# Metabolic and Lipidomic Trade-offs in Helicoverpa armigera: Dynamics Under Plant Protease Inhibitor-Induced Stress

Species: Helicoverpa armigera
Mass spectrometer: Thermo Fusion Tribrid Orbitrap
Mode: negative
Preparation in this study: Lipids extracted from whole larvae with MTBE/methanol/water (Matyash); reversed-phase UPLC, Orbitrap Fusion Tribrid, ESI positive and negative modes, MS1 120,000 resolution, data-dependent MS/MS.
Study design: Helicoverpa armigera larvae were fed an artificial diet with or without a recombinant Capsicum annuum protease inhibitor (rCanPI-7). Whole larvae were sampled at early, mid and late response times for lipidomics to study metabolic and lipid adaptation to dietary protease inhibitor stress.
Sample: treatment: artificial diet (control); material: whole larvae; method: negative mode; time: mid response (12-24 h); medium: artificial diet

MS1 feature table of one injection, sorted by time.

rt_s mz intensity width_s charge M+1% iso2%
215 998.6447 2.1e4 16 - - -
215 749.2454 1.8e4 16 - - -
215 539.2656 1.5e4 21 - - -
215 978.5792 1.3e4 14 - - -
215 554.2310 1.2e4 12 - - -
215 819.6227 1.2e4 12 - - -
215 472.3038 9.8e3 12 - - -
215 817.2330 9.6e3 38 - - -
215 493.2694 9.3e3 11 - - -
217 812.2153 2.0e4 33 - - -
217 535.2539 1.2e4 23 - - -
217 538.2504 1.1e4 44 - - -
217 1115.5539 9.6e3 32 - - -
219 478.3149 3.6e4 12 - - -
219 832.2807 3.5e4 39 - - -
219 342.2652 2.3e4 16 - - -
219 409.3244 1.9e4 16 - - -
219 819.2355 1.1e4 39 - - -
219 975.2749 8.8e3 40 - - -
219 822.2516 8.4e3 33 - - -
221 536.2532 3.7e4 39 - - -
221 473.2834 3.7e4 21 1 29 -
221 604.2405 2.7e4 37 - - -
221 537.3288 2.4e4 16 - - -
221 760.2813 2.3e4 49 - - -
221 672.2280 2.0e4 39 1 36 -
221 529.2811 1.8e4 20 1 28 -
221 459.2965 1.3e4 14 - - -
221 766.2186 8.7e3 39 - - -
221 460.3801 8.6e3 11 - - -
222 828.2682 1.7e4 32 1 40 -
222 669.4016 1.5e4 14 1 40 -
222 901.2706 1.2e4 14 - - -
222 745.2312 1.1e4 37 - - -
222 887.2228 8.5e3 40 - - -
224 838.2972 6.7e4 48 - - -
224 750.2446 6.2e4 40 1 32 -
224 906.2847 3.8e4 42 1 42 -
224 974.2714 2.0e4 42 - - -
224 374.2913 1.4e4 16 - - -
224 880.2030 1.4e4 37 1 51 -
224 968.2552 1.3e4 42 - - -
224 740.2161 1.3e4 40 1 40 -
224 364.2626 1.1e4 14 - - -
224 660.3505 9.0e3 23 - - -
226 504.3098 1.5e4 34 - - -
226 896.2556 1.3e4 35 - - -
228 358.2519 7.1e4 14 1 20 24
228 368.2807 6.0e4 26 1 27 -
228 1042.2591 1.3e4 28 1 44 -
228 948.1905 1.0e4 42 - - -
228 922.2584 9.9e3 30 - - -
228 385.2708 8.8e3 12 - - -
229 717.4226 5.5e4 16 1 47 12
229 707.3937 4.6e4 16 1 43 30
229 818.2324 3.9e4 35 - - -
229 671.4175 2.7e4 14 1 42 -
229 886.2196 2.4e4 35 - - -
229 504.4062 1.8e4 14 - - -
229 954.2070 1.5e4 36 1 47 -
229 831.3997 1.2e4 12 1 77 -
229 426.1718 1.1e4 14 - - -
229 876.1907 8.9e3 25 - - -
229 666.2419 8.9e3 37 - - -
229 1110.2460 8.6e3 42 - - -
231 599.3207 6.7e4 24 1 30 -
231 442.1666 2.2e4 14 - - -
231 397.1688 1.3e4 16 - - -
231 734.4125 1.2e4 17 - - -
231 808.2036 9.9e3 43 1 52 45
233 447.0921 3.6e4 14 1 24 -
233 622.3334 1.6e4 16 - - -
233 257.2123 1.4e4 31 - - -
233 489.2776 8.5e3 16 - - -
235 1022.1940 9.3e3 44 - - -
236 350.2701 3.1e4 15 1 27 -
236 270.7791 1.3e4 98 - - -
236 690.3216 9.1e3 19 - - -
236 405.1871 8.3e3 16 - - -
238 337.1997 2.6e4 22 1 24 -
238 524.2996 1.9e4 24 - - -
238 569.2970 1.3e4 13 - - -
240 296.2312 3.7e4 38 - - -
242 553.3152 2.4e4 15 1 33 31
242 631.3313 2.2e4 15 1 32 -
242 326.9035 1.5e4 147 - - -
242 363.2154 1.4e4 21 - - -
242 429.2859 8.4e3 15 - - -
242 580.3377 8.4e3 12 - - -
245 581.3699 2.1e4 16 1 34 -
245 397.3071 1.6e4 15 - - -
246 362.7144 2.4e4 131 - - -
246 343.2491 8.5e3 99 - - -
248 524.8495 8.6e3 111 - - -
254 372.9015 1.2e4 109 - - -
255 466.2940 2.6e4 17 1 33 -
255 530.4218 1.3e4 9 - - -
255 492.3097 1.0e4 15 - - -
257 580.3622 1.2e4 14 - - -
258 712.8394 1.8e4 58 - - -
258 608.3268 1.2e4 36 - - -
259 488.1636 1.6e4 18 - - -
259 312.2545 1.3e4 14 - - -
259 802.8171 1.1e4 36 - - -
259 598.3135 9.4e3 33 - - -
259 660.8248 9.3e3 45 - - -
261 436.1923 3.3e4 22 1 23 -
261 360.7148 2.6e4 141 - - -
261 473.2828 2.6e4 12 1 30 -
261 462.2993 2.3e4 23 1 28 -
261 541.2049 1.3e4 10 - - -
261 839.5601 1.0e4 12 - - -
261 395.9086 9.3e3 115 - - -
262 498.1927 3.9e4 16 1 28 -
262 452.1874 2.3e4 16 - - -
262 453.1957 1.7e4 25 - - -
262 581.3153 1.6e4 40 1 44 -
262 566.1798 1.5e4 10 - - -
262 384.8844 1.1e4 158 - - -
262 520.8597 1.0e4 131 - - -
262 409.2750 1.0e4 16 - - -
263 595.3198 1.1e4 26 - - -
263 684.7636 8.1e3 93 - - -
265 395.2589 1.1e4 12 - - -
265 435.8940 9.7e3 68 - - -
266 464.3147 1.4e4 11 - - -
267 471.3481 5.8e4 12 1 36 -
267 622.3317 1.7e4 11 - - -
267 780.8268 1.4e4 37 - - -
267 539.3358 1.0e4 10 - - -
267 383.3169 8.4e3 13 - - -
269 301.2173 1.3e4 19 - - -
270 530.8667 3.1e4 194 - - -
270 576.8643 2.8e4 115 - - -
271 410.2733 1.5e4 10 - - -
271 304.9140 1.4e4 132 - - -
271 591.3179 9.3e3 5 - - -
273 462.8791 2.8e4 201 - - -
273 489.3072 1.7e4 19 - - -
273 725.4278 1.7e4 12 - - -
273 599.8714 8.2e3 61 - - -
274 763.4198 2.8e4 14 1 54 29
274 588.8257 1.2e4 35 - - -
274 341.2697 1.2e4 18 - - -
274 520.8384 8.7e3 122 - - -
276 773.4488 7.5e4 14 1 52 10
277 727.4435 3.4e4 13 1 49 15
277 508.8766 2.5e4 120 - - -
277 710.3737 2.5e4 14 1 47 -
277 644.8519 2.4e4 115 - - -
277 390.3015 1.3e4 14 - - -
277 566.8358 8.1e3 52 - - -
278 598.8545 2.8e4 125 - - -
278 444.3121 1.2e4 21 - - -
278 370.8867 1.0e4 102 - - -
278 531.8837 1.0e4 42 - - -
278 592.8372 8.6e3 64 - - -
279 378.1511 2.5e4 17 1 25 -
279 438.8742 1.3e4 65 - - -
279 887.4256 1.0e4 10 1 58 -
279 651.3908 9.3e3 17 - - -
281 422.1403 7.3e4 15 1 18 -
281 406.1453 2.8e4 17 1 19 -
282 394.8910 3.9e4 215 - - -
282 447.3076 2.2e4 12 1 25 -
282 440.8892 2.2e4 127 - - -
282 393.1377 1.4e4 10 - - -
282 874.5458 1.3e4 29 1 46 -
282 384.8624 1.0e4 115 - - -
284 277.2173 6.1e4 19 1 23 -
284 338.2702 2.6e4 14 1 22 -
284 334.2519 2.5e4 11 - - -
284 344.2807 1.2e4 13 - - -
286 638.3187 4.1e4 11 1 41 -
286 368.8896 3.0e4 109 - - -
286 858.5510 1.5e4 31 1 55 -
287 689.3162 3.4e4 13 1 44 -
287 735.3059 2.1e4 11 1 40 -
289 762.2964 8.1e3 9 - - -
290 704.3368 4.6e4 14 1 31 -
290 976.2871 1.0e4 16 - - -
290 437.2583 8.9e3 22 - - -
292 636.3501 6.6e4 14 1 37 -
292 772.3252 3.0e4 15 1 35 -
292 840.3127 2.2e4 16 1 38 -
292 611.1659 1.2e4 27 - - -
294 837.4030 2.6e4 16 1 51 -
294 759.3866 2.6e4 16 1 48 27
294 701.4633 2.0e4 7 - - -
294 475.1905 1.7e4 25 - - -
294 720.5258 1.1e4 35 - - -
294 856.5353 1.1e4 38 1 65 -
294 738.3463 9.2e3 16 - - -
296 745.4543 2.3e4 18 1 53 -
296 739.4550 1.6e4 20 1 55 -
296 714.4052 1.4e4 16 1 53 -
296 596.8408 8.5e3 59 - - -
298 813.4109 2.2e4 16 1 57 -
298 407.2029 2.1e4 25 - - -
298 927.6579 2.0e4 14 1 71 39
